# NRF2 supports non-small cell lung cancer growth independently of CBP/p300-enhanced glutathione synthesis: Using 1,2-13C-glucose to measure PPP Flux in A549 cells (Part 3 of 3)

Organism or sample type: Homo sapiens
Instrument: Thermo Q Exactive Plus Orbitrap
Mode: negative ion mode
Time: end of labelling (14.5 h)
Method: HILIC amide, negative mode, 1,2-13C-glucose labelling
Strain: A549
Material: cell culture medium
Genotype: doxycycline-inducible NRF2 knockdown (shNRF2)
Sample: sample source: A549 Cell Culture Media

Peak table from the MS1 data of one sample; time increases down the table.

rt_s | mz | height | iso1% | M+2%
67 | 221.082 | 9.3e4 | - | -
67 | 129.990 | 3.4e5 | - | -
67 | 194.855 | 2.5e5 | - | -
67 | 196.853 | 2.1e5 | - | -
67 | 110.975 | 1.5e5 | - | -
67 | 182.045 | 1.4e5 | - | -
67 | 259.166 | 5.1e5 | - | -
67 | 177.908 | 1.5e5 | - | -
67 | 222.952 | 1.4e5 | - | -
67 | 162.939 | 1.3e5 | - | -
67 | 248.948 | 1.2e5 | - | -
67 | 148.969 | 1.0e5 | - | -
67 | 243.899 | 5.9e5 | - | -
67 | 221.874 | 3.8e5 | - | -
67 | 606.851 | 1.7e5 | - | -
67 | 604.851 | 1.6e5 | - | -
67 | 240.902 | 1.5e5 | - | -
67 | 197.852 | 1.2e5 | - | -
67 | 294.831 | 1.2e5 | - | -
67 | 287.198 | 1.1e5 | - | -
67 | 562.874 | 9.7e4 | - | -
67 | 245.150 | 9.6e4 | - | -
67 | 238.913 | 8.4e4 | - | -
68 | 115.920 | 6.3e5 | 12 | -
68 | 223.872 | 3.1e5 | - | -
68 | 159.918 | 3.0e5 | - | -
68 | 201.905 | 2.1e5 | - | -
68 | 116.933 | 1.8e5 | - | -
68 | 63.991 | 1.6e5 | - | -
68 | 163.911 | 1.5e5 | - | -
68 | 199.145 | 1.4e5 | - | -
68 | 219.977 | 1.3e5 | - | -
68 | 229.919 | 1.0e5 | - | -
68 | 313.239 | 9.3e4 | - | -
68 | 348.043 | 9.2e4 | - | -
68 | 280.867 | 8.9e4 | - | -
68 | 227.931 | 8.3e4 | - | -
68 | 307.156 | 8.1e4 | - | -
68 | 162.913 | 6.6e5 | 13 | -
68 | 245.895 | 2.5e5 | - | -
68 | 348.899 | 1.9e5 | - | -
68 | 248.894 | 1.5e5 | - | -
68 | 231.944 | 1.1e5 | - | -
68 | 136.891 | 1.3e6 | - | -
68 | 132.899 | 2.4e5 | - | -
68 | 216.853 | 1.5e5 | - | -
68 | 200.129 | 1.4e5 | - | -
68 | 62.984 | 9.1e4 | - | -
68 | 346.872 | 8.5e4 | - | -
69 | 353.049 | 7.3e5 | 21 | -
69 | 113.023 | 8.8e4 | - | -
69 | 316.890 | 8.6e4 | - | -
69 | 159.886 | 8.5e4 | - | -
69 | 381.882 | 8.1e5 | - | -
69 | 315.254 | 5.3e5 | 20 | -
69 | 560.876 | 2.1e5 | - | -
69 | 143.990 | 1.4e5 | - | -
69 | 213.149 | 1.4e5 | - | -
69 | 239.033 | 1.2e5 | - | -
69 | 458.010 | 1.2e5 | - | -
69 | 225.007 | 1.1e6 | - | -
69 | 306.014 | 5.6e5 | - | -
69 | 242.007 | 2.1e5 | - | -
69 | 132.867 | 2.1e5 | - | -
69 | 302.055 | 1.6e5 | - | -
69 | 227.004 | 1.1e5 | - | -
69 | 464.084 | 8.3e4 | - | -
69 | 243.018 | 8.3e4 | - | -
69 | 209.118 | 9.0e5 | 12 | -
69 | 401.088 | 3.5e5 | - | -
69 | 253.144 | 1.4e5 | - | -
69 | 387.254 | 1.2e5 | - | -
69 | 134.864 | 1.1e5 | - | -
69 | 249.014 | 9.3e4 | - | -
70 | 143.107 | 7.8e5 | 11 | -
70 | 130.058 | 6.4e5 | - | -
70 | 167.836 | 1.5e5 | - | -
70 | 226.007 | 1.2e5 | - | -
70 | 171.831 | 9.2e4 | - | -
70 | 287.984 | 8.6e4 | - | -
70 | 167.019 | 1.8e5 | - | -
70 | 214.033 | 1.0e5 | - | -
70 | 151.042 | 2.1e5 | - | -
70 | 248.952 | 1.4e5 | - | -
70 | 235.953 | 1.1e6 | - | -
70 | 248.846 | 5.4e5 | - | -
70 | 146.907 | 1.3e5 | - | -
71 | 116.923 | 1.0e5 | - | -
71 | 119.946 | 1.9e5 | - | -
71 | 159.065 | 1.5e5 | - | -
71 | 211.058 | 1.0e5 | - | -
71 | 101.933 | 8.2e4 | - | -
72 | 116.932 | 2.0e5 | - | -
72 | 116.923 | 1.7e5 | - | -
72 | 227.128 | 8.2e4 | - | -
72 | 249.100 | 5.4e5 | - | -
72 | 133.991 | 4.7e5 | - | -
72 | 115.003 | 4.5e5 | - | -
72 | 237.952 | 1.4e5 | - | -
72 | 106.040 | 9.0e5 | - | -
